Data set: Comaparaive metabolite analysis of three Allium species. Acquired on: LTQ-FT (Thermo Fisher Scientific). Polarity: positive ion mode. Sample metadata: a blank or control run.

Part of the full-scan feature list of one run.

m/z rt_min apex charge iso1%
611.170 49.86 1.3e5 - -
236.184 49.86 1.3e5 - -
235.181 49.89 8.6e5 1 2
463.138 49.89 5.4e4 - -
378.040 50.01 5.9e4 - -
379.039 50.04 1.3e5 - -
235.181 50.11 9.5e5 1 14
810.401 50.11 8.4e4 1 49
609.293 50.17 1.7e5 - -
235.181 50.26 8.1e5 - -
380.033 50.33 3.0e5 - -
235.181 50.36 9.1e5 1 11
376.039 50.36 8.9e5 - -
379.039 50.36 1.4e5 - -
378.040 50.36 6.1e4 - -
235.181 50.51 8.9e5 - -
235.183 50.79 1.0e5 1 11
380.034 50.83 3.0e5 - -
379.039 50.83 1.4e5 1 13
235.181 50.86 1.0e6 1 13
815.218 50.86 1.0e5 - -
378.035 50.92 8.0e5 - -
309.998 50.92 5.6e4 - -
236.184 50.95 1.4e5 - -
593.160 51.01 6.7e4 - -
235.181 51.05 1.0e6 - -
376.039 51.05 9.9e5 - -
379.039 51.05 1.4e5 - -
380.033 51.14 3.0e5 1 4
519.140 51.20 1.4e5 1 34
816.218 51.20 6.6e4 - -
381.036 51.20 5.7e4 - -
308.001 51.23 5.8e4 - -
378.037 51.27 8.3e5 - -
236.184 51.27 1.5e5 - -
742.198 51.27 1.3e5 1 15
810.402 51.33 8.2e4 - -
779.233 51.36 6.9e4 - -
235.181 51.39 9.3e5 - -
380.033 51.42 3.0e5 - -
235.181 51.45 9.9e5 - -
667.179 51.45 1.4e5 1 38
777.237 51.49 2.4e5 1 64
235.183 51.52 1.3e5 - -
380.033 51.55 3.1e5 - -
379.039 51.55 1.5e5 - -
236.184 51.55 1.5e5 - -
555.177 51.58 1.0e5 - -
743.195 51.58 9.3e4 - -
554.169 51.58 5.9e4 - -
741.198 51.64 2.5e5 - -
381.036 51.64 6.1e4 - -
308.001 51.77 5.9e4 - -
235.181 51.80 1.1e6 - -
556.175 51.80 9.1e4 1 22
376.039 51.84 1.0e6 - -
378.037 51.84 8.7e5 - -
554.177 51.84 3.0e5 - -
235.181 51.93 9.5e5 - -
309.998 51.93 5.5e4 - -
776.220 52.09 5.9e4 - -
776.237 52.15 4.5e5 - -
380.033 52.22 2.7e5 - -
379.040 52.22 1.3e5 - -
235.181 52.25 9.9e5 1 16
376.039 52.25 9.1e5 - -
380.034 52.45 2.4e5 - -
379.039 52.48 1.1e5 - -
1123.648 52.51 1.3e5 - -
235.182 52.54 1.0e5 - -
378.040 52.54 5.3e4 - -
236.184 52.58 1.4e5 1 9
380.034 52.64 2.4e5 - -
797.167 52.67 8.1e4 - -
379.040 52.71 1.3e5 - -
376.039 52.90 9.1e5 - -
1123.686 52.90 7.8e5 - -
378.036 52.90 7.7e5 1 17
235.181 52.93 1.0e6 1 16
790.252 53.16 2.7e5 1 60
235.181 53.22 1.0e6 - -
378.036 53.22 7.2e5 - -
381.037 53.25 5.6e4 - -
781.191 53.35 5.7e4 - -
1124.689 53.65 5.1e5 - -
469.355 53.65 7.7e4 - -
1271.739 53.68 1.4e5 - -
717.233 53.68 6.2e4 - -
703.216 53.71 1.1e5 - -
379.040 53.75 1.2e5 - -
235.181 53.78 1.0e6 1 14
376.039 53.81 8.5e5 - -
702.217 53.81 2.5e5 - -
716.233 53.81 1.5e5 - -
704.214 53.81 8.5e4 - -
999.297 53.84 5.2e4 - -
897.633 53.94 7.5e4 - -
945.207 53.94 6.0e4 - -
939.294 54.04 1.1e5 - -
1125.692 54.07 1.7e5 - -
236.184 54.07 1.5e5 - -
642.214 54.14 2.4e5 - -
938.293 54.14 1.5e5 - -
940.291 54.14 6.9e4 - -
926.275 54.17 9.5e4 - -
872.187 54.17 6.5e4 - -
1272.743 54.20 1.2e5 - -
930.233 54.20 5.2e4 - -
873.184 54.24 5.8e4 - -
998.297 54.27 5.4e4 - -
864.273 54.33 3.1e5 1 62
855.211 54.33 7.6e4 - -
235.181 54.40 9.2e5 - -
924.277 54.40 1.7e5 - -
871.187 54.43 1.0e5 - -
1124.651 54.43 9.6e4 - -
929.232 54.43 7.4e4 - -
643.213 54.46 7.6e4 - -
867.269 54.46 5.9e4 - -
927.275 54.46 5.2e4 1 58
235.181 54.49 1.0e6 - -
376.039 54.49 8.4e5 - -
852.254 54.49 1.5e5 - -
308.001 54.49 5.2e4 - -
378.036 54.53 7.0e5 - -
380.033 54.53 2.5e5 - -
630.195 54.53 1.4e5 - -
628.198 54.56 4.3e5 - -
1273.746 54.56 5.3e4 - -
850.257 54.69 3.2e5 1 69
629.197 54.89 1.5e5 1 25
925.278 54.89 1.3e5 - -
850.236 54.89 5.9e4 1 54
628.186 54.89 5.8e4 - -
378.029 55.05 1.0e5 - -
376.039 55.07 1.7e6 1 12
235.181 55.07 1.1e6 - -
540.614 55.07 4.8e5 3 75
810.904 55.07 2.1e5 - -
540.605 55.07 9.7e4 3 83
311.995 55.07 6.6e4 - -
609.272 55.10 5.0e5 1 34
380.033 55.10 3.8e5 1 21
379.039 55.10 1.9e5 1 7
376.042 55.12 8.0e4 - -
235.181 55.17 7.4e5 - -
311.996 55.17 2.1e5 - -
610.295 55.22 6.6e4 - -
235.181 55.24 4.5e5 - -
235.181 55.32 4.5e5 - -
311.995 55.36 3.2e5 - -
308.001 55.39 1.1e6 1 10
235.181 55.39 4.5e5 - -
311.001 55.39 1.2e5 - -
265.954 55.39 8.5e4 - -
267.951 55.39 6.9e4 - -
541.282 55.39 6.3e4 - -
811.376 55.39 5.5e4 - -
308.002 55.46 7.5e5 - -
311.995 55.46 2.9e5 - -
309.999 55.58 6.8e5 - -
308.002 55.58 6.2e5 - -
236.184 55.77 5.6e4 - -
309.998 55.87 7.5e5 1 14
267.951 55.87 6.6e4 - -
308.002 55.89 6.0e5 - -
235.181 55.92 3.5e5 - -
308.001 56.11 7.9e5 1 11
235.181 56.11 3.5e5 - -
265.954 56.11 9.5e4 - -
308.001 56.28 6.3e5 - -
236.184 56.31 5.2e4 - -
309.999 56.33 5.8e5 1 14
308.002 56.33 5.5e5 - -
376.039 56.33 8.7e4 - -
265.955 56.33 6.5e4 - -
267.952 56.33 5.7e4 - -
235.181 56.60 3.3e5 - -
311.996 56.60 2.2e5 - -
265.955 56.60 7.2e4 1 11
308.001 56.65 5.8e5 1 13
609.262 56.77 1.7e5 - -
265.954 56.77 6.5e4 - -
376.038 56.87 7.9e4 - -
308.001 56.94 6.2e5 - -
